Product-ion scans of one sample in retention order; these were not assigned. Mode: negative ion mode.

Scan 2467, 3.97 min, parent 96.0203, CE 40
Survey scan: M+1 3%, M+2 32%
W below 10% at m/z 55.5132 57.3123.
Vs above 70% of base peak at m/z 96.0204.

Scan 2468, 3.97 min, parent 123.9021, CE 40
M 10-30% at m/z 79.9577.
Vs above 70% of base peak at m/z 123.9021.

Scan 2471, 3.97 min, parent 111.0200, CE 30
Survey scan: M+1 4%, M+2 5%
W below 10% at m/z 56.6581 73.2604 73.7643 75.3916 79.1074 91.5567.
Vs above 70% of base peak at m/z 111.0201.

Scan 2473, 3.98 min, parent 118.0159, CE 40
W below 10% at m/z 65.0282 66.0100 90.0365.
M 10-30% at m/z 100.9263.
S 30-70% at m/z 90.0099.
Vs above 70% of base peak at m/z 118.0159.

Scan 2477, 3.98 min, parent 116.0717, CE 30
M 10-30% at m/z 99.9261.
Vs above 70% of base peak at m/z 116.0719.

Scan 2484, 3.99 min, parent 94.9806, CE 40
M 10-30% at m/z 52.9993.
S 30-70% at m/z 94.9808.
Vs above 70% of base peak at m/z 76.9700.

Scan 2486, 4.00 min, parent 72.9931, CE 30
M 10-30% at m/z 72.9933.
Vs above 70% of base peak at m/z 73.0295.

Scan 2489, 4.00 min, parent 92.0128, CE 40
M 10-30% at m/z 72.6998.
S 30-70% at m/z 66.0099.
Vs above 70% of base peak at m/z 65.0146.

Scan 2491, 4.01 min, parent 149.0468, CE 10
M 10-30% at m/z 56.0350.
Vs above 70% of base peak at m/z 61.9884 63.9926 149.0472.

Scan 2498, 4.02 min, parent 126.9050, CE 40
W below 10% at m/z 59.0138 68.1058.
Vs above 70% of base peak at m/z 126.9051.

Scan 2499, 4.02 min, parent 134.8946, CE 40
W below 10% at m/z 92.0256 99.9254.
M 10-30% at m/z 66.0098 93.0209 108.0314.
Vs above 70% of base peak at m/z 134.8948.

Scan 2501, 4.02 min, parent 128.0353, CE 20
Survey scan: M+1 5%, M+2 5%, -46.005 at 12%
W below 10% at m/z 65.7397 91.8424 104.5819.
Vs above 70% of base peak at m/z 128.0354.

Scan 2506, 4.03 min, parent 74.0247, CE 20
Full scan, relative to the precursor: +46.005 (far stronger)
W below 10% at m/z 55.1514.
Vs above 70% of base peak at m/z 74.0247.

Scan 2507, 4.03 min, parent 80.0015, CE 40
W below 10% at m/z 51.4845 53.5868 56.8201 69.8021.
Vs above 70% of base peak at m/z 80.0016.

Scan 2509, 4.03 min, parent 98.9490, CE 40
W below 10% at m/z 71.0143.
M 10-30% at m/z 59.0139.
Vs above 70% of base peak at m/z 98.9491.

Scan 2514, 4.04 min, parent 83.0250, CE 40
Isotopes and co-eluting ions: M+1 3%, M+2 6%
W below 10% at m/z 68.0016.
Vs above 70% of base peak at m/z 83.0250.

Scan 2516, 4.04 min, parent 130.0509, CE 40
S 30-70% at m/z 130.0510.
Vs above 70% of base peak at m/z 88.0403.

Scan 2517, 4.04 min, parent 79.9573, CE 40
M 10-30% at m/z 80.0016.
Vs above 70% of base peak at m/z 79.9574.

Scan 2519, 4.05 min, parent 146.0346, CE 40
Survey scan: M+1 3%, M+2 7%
W below 10% at m/z 92.0128 118.0161.
M 10-30% at m/z 119.0243.
S 30-70% at m/z 66.0098 146.0360.
Vs above 70% of base peak at m/z 61.9884.

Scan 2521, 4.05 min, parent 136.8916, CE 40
W below 10% at m/z 93.0346 99.9257.
Vs above 70% of base peak at m/z 136.8918.

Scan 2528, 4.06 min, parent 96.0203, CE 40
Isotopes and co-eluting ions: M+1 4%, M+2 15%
W below 10% at m/z 59.5143 62.8679.
Vs above 70% of base peak at m/z 96.0205.

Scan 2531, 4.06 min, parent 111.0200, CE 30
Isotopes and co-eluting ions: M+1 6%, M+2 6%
W below 10% at m/z 87.7333.
M 10-30% at m/z 102.7110.
Vs above 70% of base peak at m/z 111.0202.

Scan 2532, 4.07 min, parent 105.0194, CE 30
S 30-70% at m/z 50.5211 88.8549.
Vs above 70% of base peak at m/z 105.0195.

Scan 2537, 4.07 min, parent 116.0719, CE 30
M 10-30% at m/z 70.9391 99.9260.
Vs above 70% of base peak at m/z 116.0719.

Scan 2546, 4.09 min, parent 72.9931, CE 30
S 30-70% at m/z 72.9931.
Vs above 70% of base peak at m/z 73.0296.

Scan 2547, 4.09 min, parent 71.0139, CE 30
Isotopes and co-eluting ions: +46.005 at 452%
M 10-30% at m/z 52.2123.
Vs above 70% of base peak at m/z 71.0139.

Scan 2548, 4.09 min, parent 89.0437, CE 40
Vs above 70% of base peak at m/z 55.7387.

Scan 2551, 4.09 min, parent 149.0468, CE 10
Vs above 70% of base peak at m/z 61.9885 63.9927 149.0471.

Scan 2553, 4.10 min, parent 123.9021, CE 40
W below 10% at m/z 59.0139 64.9702 106.9807 123.9020.
Vs above 70% of base peak at m/z 79.9573.

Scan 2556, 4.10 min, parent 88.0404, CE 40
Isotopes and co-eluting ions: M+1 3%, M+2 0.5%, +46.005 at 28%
W below 10% at m/z 71.9585.
Vs above 70% of base peak at m/z 88.0405.

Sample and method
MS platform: Thermo Orbitrap Exploris 120
Study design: Intestinal epithelial cell-specific TIGAR knockout mice were compared with floxed control mice to test whether accumulation of 6-phosphogluconate and lactate seen in TIGAR-knockout cells is conserved in vivo. Colon tissue from three mice per genotype was analysed by untargeted metabolomics.
Run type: pooled QC
Method: QC scan range m/z 70-160
Run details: material: Colon; chromatography: HILIC; Atlantis Premier BEH Z-HILIC Column (2.1 × 100 mm, 1.7 μm)
Dataset: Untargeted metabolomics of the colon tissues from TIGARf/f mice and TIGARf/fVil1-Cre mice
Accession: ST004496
